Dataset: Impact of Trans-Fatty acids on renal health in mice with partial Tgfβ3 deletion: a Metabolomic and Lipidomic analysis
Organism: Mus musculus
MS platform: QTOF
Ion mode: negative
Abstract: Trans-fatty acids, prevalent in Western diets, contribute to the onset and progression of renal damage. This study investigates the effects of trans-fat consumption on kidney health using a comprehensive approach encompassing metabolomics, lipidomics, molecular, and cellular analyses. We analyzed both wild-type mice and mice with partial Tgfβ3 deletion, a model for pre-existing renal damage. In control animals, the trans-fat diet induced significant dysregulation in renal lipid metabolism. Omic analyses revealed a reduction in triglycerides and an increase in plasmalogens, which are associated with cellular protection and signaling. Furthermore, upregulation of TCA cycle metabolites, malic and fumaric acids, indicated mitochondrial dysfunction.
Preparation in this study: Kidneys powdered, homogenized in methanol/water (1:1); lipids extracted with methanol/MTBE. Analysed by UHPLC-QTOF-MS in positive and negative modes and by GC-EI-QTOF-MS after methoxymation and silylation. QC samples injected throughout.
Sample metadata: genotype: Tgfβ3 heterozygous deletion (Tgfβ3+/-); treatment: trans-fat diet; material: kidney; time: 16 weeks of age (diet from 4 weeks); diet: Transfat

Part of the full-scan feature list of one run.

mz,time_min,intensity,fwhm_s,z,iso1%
532.021,12.60,6.4e3,243,-,-
774.529,12.62,7.1e3,56,1,44
309.963,12.64,9.5e3,256,-,-
881.518,12.70,3.2e4,16,1,49
760.492,12.72,9.7e3,21,1,43
833.518,12.75,1.7e4,20,-,-
834.521,12.80,8.3e3,22,-,-
769.502,12.80,5.9e3,28,-,-
857.519,12.84,8.0e4,15,1,45
712.492,12.84,4.0e3,33,1,47
750.530,12.85,1.0e4,34,-,-
925.504,12.85,4.3e3,16,1,57
736.492,12.87,1.4e4,26,1,47
841.523,12.87,4.2e3,18,1,66
751.533,12.94,4.5e3,35,-,-
719.487,12.99,9.4e3,29,1,42
127.870,13.00,4.7e3,72,-,-
848.546,13.02,1.6e4,37,1,54
385.981,13.04,4.6e3,243,-,-
825.547,13.12,7.9e3,32,-,-
824.544,13.17,1.6e4,30,-,-
800.545,13.22,2.5e4,35,1,45
606.040,13.22,4.6e3,249,-,-
898.559,13.22,4.3e3,20,-,-
786.508,13.25,2.0e4,23,1,49
264.966,13.25,5.2e3,253,-,-
809.528,13.29,1.4e4,18,1,49
750.582,13.29,9.4e3,18,1,27
773.581,13.30,1.4e4,23,1,46
808.549,13.32,1.2e4,26,-,-
874.560,13.39,2.0e4,26,1,55
745.503,13.40,2.5e4,26,1,45
907.533,13.40,8.8e3,21,1,60
582.512,13.44,1.7e5,11,1,33
681.427,13.44,3.2e4,12,1,39
671.399,13.44,1.3e4,13,1,38
599.501,13.44,8.8e3,12,1,35
536.505,13.44,7.7e3,12,1,37
764.516,13.44,6.4e3,20,1,23
652.476,13.44,4.8e3,12,1,41
572.482,13.45,8.5e3,13,1,38
650.498,13.45,7.8e3,15,1,40
859.534,13.47,1.9e4,19,1,51
664.448,13.47,5.5e3,13,1,49
951.520,13.57,7.5e3,17,1,56
883.536,13.59,1.6e5,16,1,46
844.532,13.59,9.9e3,21,1,49
886.543,13.60,4.7e3,19,1,22
776.547,13.62,1.7e5,20,1,41
903.114,13.65,4.8e3,123,1,80
744.497,13.69,6.1e3,19,-,-
762.510,13.70,1.7e5,12,1,42
830.495,13.70,1.1e4,12,1,47
902.113,13.70,5.9e3,123,-,-
986.533,13.72,4.8e3,16,1,62
850.563,13.74,4.8e5,16,1,49
782.498,13.74,4.3e4,24,1,42
918.547,13.74,2.3e4,15,1,50
1027.508,13.74,4.0e3,18,1,61
773.533,13.75,4.6e3,46,-,-
867.541,13.75,4.2e3,18,1,67
714.508,13.79,4.2e4,19,1,41
806.496,13.85,2.6e4,20,1,45
738.510,13.87,4.7e5,16,1,42
884.435,13.87,7.7e3,18,1,43
874.483,13.87,5.9e3,20,1,50
883.429,13.89,6.3e3,18,-,-
803.565,13.90,1.5e5,32,1,24
720.496,13.90,4.1e3,26,-,-
834.565,13.95,3.5e4,38,1,59
721.502,13.95,2.3e4,25,1,43
871.549,13.95,8.4e3,35,-,-
843.539,13.97,1.3e4,20,-,-
826.563,13.99,4.6e5,27,1,46
802.563,13.99,3.5e5,33,-,-
894.548,13.99,2.0e4,28,1,48
962.534,14.00,4.2e3,28,-,-
149.007,14.04,8.2e3,480,-,-
870.547,14.14,1.6e4,35,-,-
192.993,14.14,8.3e3,206,-,-
822.564,14.15,5.5e3,21,-,-
770.513,14.17,3.8e4,18,1,59
810.562,14.17,1.0e4,23,1,47
885.549,14.22,1.6e4,16,1,51
858.562,14.24,4.6e3,21,-,-
788.525,14.25,1.6e5,13,1,46
856.510,14.25,9.0e3,13,1,55
775.597,14.27,2.7e4,11,1,47
876.576,14.29,3.2e4,27,1,51
860.580,14.29,1.1e4,26,1,49
690.508,14.30,5.7e3,12,1,42
784.512,14.32,6.4e3,33,-,-
808.514,14.35,6.5e4,26,1,44
924.493,14.37,5.0e3,32,1,52
740.524,14.39,9.2e4,20,1,41
718.539,14.39,8.2e3,24,1,47
778.563,14.40,5.4e5,25,1,42
846.548,14.42,2.4e4,28,1,41
914.534,14.44,4.6e3,31,1,51
91.022,14.47,6.0e3,237,-,-
909.446,14.50,9.2e3,23,-,-
764.527,14.52,6.6e5,23,1,48
910.452,14.52,1.3e4,23,1,41
869.555,14.52,8.9e3,30,-,-
900.498,14.52,8.7e3,24,1,51
832.512,14.54,3.7e4,24,1,45
909.550,14.55,4.6e4,16,1,51
1044.932,14.59,7.0e3,269,-,-
828.577,14.60,1.3e5,32,1,46
861.551,14.62,3.0e4,17,1,50
225.026,14.62,4.8e3,242,-,-
747.519,14.67,1.1e5,29,1,34
746.514,14.70,1.1e5,15,-,-
885.553,14.72,6.0e5,19,1,55
953.536,14.72,1.6e4,19,1,51
920.562,14.72,9.2e3,33,1,50
896.562,14.72,6.6e3,33,1,50
814.501,14.72,6.2e3,16,1,74
852.578,14.74,1.7e5,34,1,48
985.472,14.74,4.6e3,18,-,-
762.565,14.75,1.5e4,36,1,46
752.523,14.77,7.5e3,14,1,48
165.041,14.84,4.7e3,212,-,-
790.512,14.85,1.1e4,16,1,51
810.559,14.87,1.2e4,24,-,-
868.441,14.87,4.0e3,16,1,49
722.515,14.89,1.9e5,15,1,42
760.513,14.92,6.9e3,31,-,-
811.564,14.92,5.9e3,26,-,-
716.523,14.94,2.6e4,18,1,40
698.513,14.95,1.4e4,27,1,43
836.584,14.99,3.8e5,26,1,48
982.518,14.99,4.0e3,31,-,-
904.568,15.00,1.8e4,29,1,51
801.612,15.02,7.8e3,24,1,57
872.563,15.04,1.8e4,30,1,50
804.578,15.05,3.8e5,26,1,43
940.549,15.07,4.0e3,30,1,54
881.606,15.09,4.8e3,23,1,32
812.579,15.17,4.8e4,27,1,48
788.580,15.19,2.3e4,33,1,47
772.531,15.20,2.5e5,21,1,49
610.541,15.24,5.6e3,12,1,42
840.516,15.25,1.5e4,22,1,53
860.580,15.27,1.7e4,22,1,59
774.536,15.29,3.1e4,23,1,21
917.452,15.29,4.0e3,22,-,-
918.457,15.30,6.0e3,21,1,48
908.504,15.32,4.8e3,23,-,-
887.565,15.37,6.5e4,16,1,46
786.529,15.37,3.1e4,18,1,46
810.531,15.40,2.7e5,16,1,43
832.510,15.40,1.5e4,17,1,49
955.452,15.40,4.3e3,19,1,60
910.456,15.42,4.0e3,24,-,-
790.540,15.44,8.8e4,12,1,47
930.582,15.44,4.4e3,17,1,55
900.506,15.44,4.0e3,35,1,51
858.525,15.45,7.1e3,12,1,44
894.462,15.45,4.9e3,19,1,51
748.530,15.47,1.6e5,21,1,43
862.597,15.47,6.9e4,18,1,52
816.516,15.47,1.1e4,19,1,48
725.531,15.47,7.6e3,21,1,35
239.060,15.49,1.0e4,316,-,-
878.591,15.50,4.1e4,24,1,49
742.540,15.52,8.9e4,15,1,42
834.527,15.59,6.1e4,23,1,44
223.028,15.59,3.4e4,331,1,21
911.461,15.59,1.4e4,22,-,-
897.489,15.59,4.3e3,19,-,-
766.543,15.60,1.0e6,20,1,48
912.467,15.64,1.9e4,20,1,45
902.513,15.64,1.2e4,25,-,-
980.455,15.64,4.4e3,28,-,-
896.496,15.65,4.4e3,23,-,-
903.516,15.69,5.8e3,25,-,-
808.605,15.70,9.0e3,59,-,-
911.564,15.74,6.0e3,23,-,-
764.581,15.77,2.7e4,43,-,-
832.597,15.77,1.8e4,42,-,-
923.581,15.79,5.8e3,37,-,-
830.593,15.82,1.5e5,40,1,45
765.584,15.82,1.2e4,43,-,-
899.580,15.82,4.7e3,42,-,-
809.609,15.82,4.5e3,46,-,-
854.593,15.84,1.8e5,31,1,47
814.592,15.85,6.6e3,77,1,44
922.578,15.89,1.0e4,36,-,-
636.557,15.92,4.8e3,13,1,40
898.578,15.94,8.6e3,45,-,-
136.984,15.95,6.7e3,127,-,-
700.529,15.97,3.9e4,19,1,42
977.132,15.97,4.1e3,123,-,-
162.983,16.04,9.1e3,126,-,-
886.606,16.04,8.5e3,19,-,-
906.583,16.04,4.8e3,32,-,-
118.993,16.04,4.6e3,213,-,-
702.540,16.05,7.2e3,25,-,-
976.131,16.05,5.6e3,116,-,-
838.597,16.07,6.3e4,29,1,48
206.973,16.09,1.2e4,274,-,-
816.655,16.09,6.1e3,12,1,54
862.656,16.10,6.1e3,12,1,52
134.988,16.12,4.8e3,121,-,-
180.974,16.15,6.8e3,333,-,-
803.628,16.19,2.9e4,21,1,53
812.545,16.19,1.4e4,41,-,-
1005.052,16.19,4.4e3,12,2,111
753.474,16.20,6.0e3,18,-,-
813.550,16.27,5.6e3,42,-,-
178.978,16.27,4.4e3,130,-,-
772.398,16.29,4.7e3,22,1,45
878.603,16.35,7.4e4,16,1,46
806.591,16.35,2.9e4,33,1,45
774.546,16.40,1.7e5,15,1,47
790.598,16.40,8.7e4,41,1,45
842.532,16.40,1.3e4,14,1,53
920.473,16.40,4.4e3,16,1,45
792.557,16.42,3.2e4,16,1,49
99.926,16.42,8.5e3,1266,-,-
780.558,16.45,5.1e3,20,1,50
856.606,16.47,3.2e4,38,1,43
662.573,16.54,5.2e3,13,1,45
726.544,16.57,3.0e4,23,1,40
750.546,16.59,1.9e5,15,1,43
818.532,16.59,1.4e4,16,1,48
896.473,16.59,4.8e3,16,1,46
886.523,16.59,4.6e3,17,-,-
895.468,16.62,4.0e3,15,-,-
744.555,16.64,2.2e4,17,1,47
881.609,16.67,1.0e4,54,-,-
788.545,16.69,3.7e4,40,1,47
840.609,16.70,8.8e3,67,1,49
728.555,16.70,4.6e3,32,1,35
753.559,16.75,5.0e3,36,1,33
753.490,16.79,4.0e3,20,1,52
779.489,16.80,7.1e3,22,1,43
808.441,16.84,4.6e3,23,1,53
798.413,16.85,5.9e3,24,-,-
794.569,16.87,1.5e4,18,1,50
864.612,16.90,2.1e4,39,-,-
638.573,16.92,7.0e3,12,1,47
829.645,16.95,5.7e4,29,1,51
865.615,16.97,1.1e4,40,-,-
904.617,16.97,8.0e3,24,1,50
832.608,16.99,8.7e4,37,1,46
897.630,16.99,5.1e3,34,1,57
834.614,17.04,1.2e4,41,-,-
900.594,17.05,6.7e3,42,1,53
816.611,17.09,4.8e3,54,-,-
770.569,17.10,4.0e3,25,-,-
849.669,17.12,5.7e3,25,1,49
882.617,17.20,4.5e3,109,-,-
1016.724,17.22,1.2e4,12,1,60
817.636,17.22,4.8e3,34,1,56
892.619,17.25,3.0e4,17,1,50
755.489,17.25,7.5e3,16,1,48
828.656,17.25,6.3e3,13,-,-
764.385,17.25,5.0e3,20,1,45
774.414,17.29,7.4e3,18,1,50
784.443,17.29,4.2e3,16,1,44
923.646,17.29,4.0e3,42,-,-
855.660,17.35,3.9e4,41,1,53
776.559,17.35,2.5e4,17,1,47
875.685,17.45,4.5e3,30,-,-
664.589,17.55,4.0e4,13,1,46
373.954,17.55,5.3e3,47,1,29
753.477,17.55,4.8e3,13,1,48
888.624,17.57,2.2e4,16,1,55
763.505,17.57,9.9e3,13,1,52
728.560,17.59,1.2e4,18,1,44
858.622,17.69,7.5e3,43,1,51
755.505,17.74,4.7e3,19,1,44
800.429,17.75,9.2e3,20,1,49
790.401,17.75,7.5e3,12,1,43
779.576,17.75,6.0e3,18,-,-
781.504,17.77,1.0e4,19,1,48
843.659,17.80,7.2e3,30,1,52
690.604,17.84,3.3e4,20,1,47
810.455,17.84,7.5e3,19,1,51
805.505,17.85,1.1e4,14,1,49
779.502,17.85,8.3e3,16,1,50
789.526,17.85,7.8e3,22,1,51
816.399,17.85,4.7e3,19,1,43
824.429,17.87,1.1e4,16,1,50
834.458,17.87,9.7e3,13,1,52
854.671,17.87,5.2e3,15,-,-
814.400,17.89,6.1e3,19,-,-
899.646,17.99,9.9e3,26,1,55
831.661,18.00,1.1e5,25,1,48
1050.150,18.07,4.1e3,169,-,-
906.634,18.10,3.2e4,16,1,51
678.604,18.32,7.1e3,11,1,50
309.963,18.34,8.9e3,466,-,-
281.007,18.39,4.0e3,20,1,20
666.605,18.45,4.1e4,11,1,44
765.521,18.45,9.5e3,11,1,57
755.492,18.45,4.4e3,11,1,58
890.639,18.54,1.1e4,17,1,61
281.007,18.60,4.4e3,8,-,-
926.665,18.62,5.2e3,56,-,-
857.677,18.65,1.0e5,53,1,48
856.686,18.67,9.7e3,13,-,-
925.662,18.67,8.9e3,63,-,-
845.675,18.95,1.5e4,45,-,-
846.678,19.00,8.2e3,45,-,-
692.621,19.02,8.0e4,11,1,42
781.508,19.02,8.5e3,12,1,50
682.592,19.02,4.9e3,11,1,44
791.537,19.04,1.7e4,11,1,54
709.610,19.04,4.6e3,13,1,54
712.645,19.09,4.1e3,13,1,44
680.620,19.15,9.5e3,13,1,49
281.007,19.27,4.8e3,14,-,-
355.029,19.27,4.2e3,232,-,-
532.020,19.35,4.9e3,291,-,-
375.951,19.37,4.1e3,273,-,-
373.954,19.40,9.2e3,273,-,-
383.982,19.44,2.7e4,292,-,-
458.002,19.49,7.5e3,285,1,39
385.981,19.52,4.3e3,288,-,-
859.691,19.72,6.7e4,38,1,50
927.677,19.75,7.5e3,44,-,-
861.697,19.79,9.2e3,40,1,22
694.636,19.82,6.4e4,10,1,43
793.552,19.82,1.3e4,11,1,50
783.522,19.82,6.5e3,11,1,50
711.625,19.84,4.0e3,11,1,45
384.983,20.00,7.3e3,290,-,-
338.984,20.49,6.2e3,293,-,-
264.965,20.65,4.6e3,465,-,-
220.976,20.70,4.4e3,482,-,-
235.943,20.90,6.9e3,227,-,-
294.994,20.97,4.8e3,297,-,-
100.933,21.25,2.2e4,788,-,-
217.861,21.89,6.8e3,697,-,-
235.942,22.19,6.3e3,15,-,-
194.989,22.52,4.2e3,80,-,-
235.942,22.62,6.4e3,10,-,-
192.992,22.67,7.7e3,986,-,-
307.856,22.74,1.0e4,708,-,-
330.980,22.75,6.2e4,129,1,7
380.977,22.75,6.0e4,119,1,10
580.964,22.77,3.1e4,114,1,13
594.963,22.77,1.4e4,117,1,15
442.973,22.77,5.2e3,94,-,-
430.973,22.79,5.1e4,119,1,10
480.970,22.79,4.5e4,114,1,11
530.967,22.79,3.9e4,117,1,11
280.983,22.80,5.2e4,129,-,-
644.959,22.80,2.0e4,113,-,-
544.966,22.80,9.3e3,124,-,-
494.969,22.80,5.7e3,112,-,-
630.960,22.82,2.3e4,121,1,14
156.997,22.82,6.1e3,196,-,-
694.956,22.84,2.4e4,119,-,-
230.986,22.90,4.6e4,149,-,-
680.957,23.04,1.6e4,357,1,16
744.952,23.17,2.0e4,334,1,17
145.931,26.23,2.2e4,793,-,-
117.000,26.23,4.9e3,711,-,-
127.870,26.37,1.3e4,493,-,-
93.909,26.40,4.7e3,511,-,-
135.902,26.68,5.1e3,527,-,-
126.881,26.70,6.1e3,482,-,-
91.912,26.85,1.3e4,495,-,-
125.873,26.93,1.8e4,484,-,-
420.842,28.15,5.4e3,726,-,-
180.901,28.22,4.2e3,707,-,-
352.855,28.28,9.5e3,712,-,-
204.981,28.95,5.0e3,818,-,-
128.877,29.28,4.4e3,582,-,-
338.874,29.58,7.5e3,710,-,-
262.858,30.00,4.6e3,705,-,-
218.869,30.70,5.0e3,704,-,-
373.953,30.72,7.8e3,280,1,30
383.982,30.80,1.8e4,301,-,-
173.871,30.95,5.2e3,689,-,-
338.984,31.00,4.9e3,304,-,-
458.001,31.05,4.6e3,296,-,-
384.983,31.13,5.0e3,299,-,-
129.880,31.22,4.0e3,697,-,-
92.920,31.38,6.2e3,710,-,-
180.974,31.40,8.5e3,423,-,-
136.984,31.45,6.7e3,350,-,-
101.941,31.63,2.6e4,797,-,-
249.978,31.70,6.6e3,787,-,-
235.927,32.00,1.5e4,773,1,11
316.948,32.10,4.2e3,42,-,-
248.961,32.17,6.1e3,53,-,-
394.892,32.23,7.3e3,103,-,-
326.903,32.30,6.2e3,112,1,14
396.891,32.32,4.1e3,36,-,-
192.929,32.42,6.5e3,34,-,-
328.903,32.48,4.4e3,32,-,-
966.001,32.50,9.3e4,1212,1,19
104.929,32.52,9.8e3,26,-,-
340.857,32.60,4.4e3,27,-,-
336.860,32.63,6.3e3,23,-,-
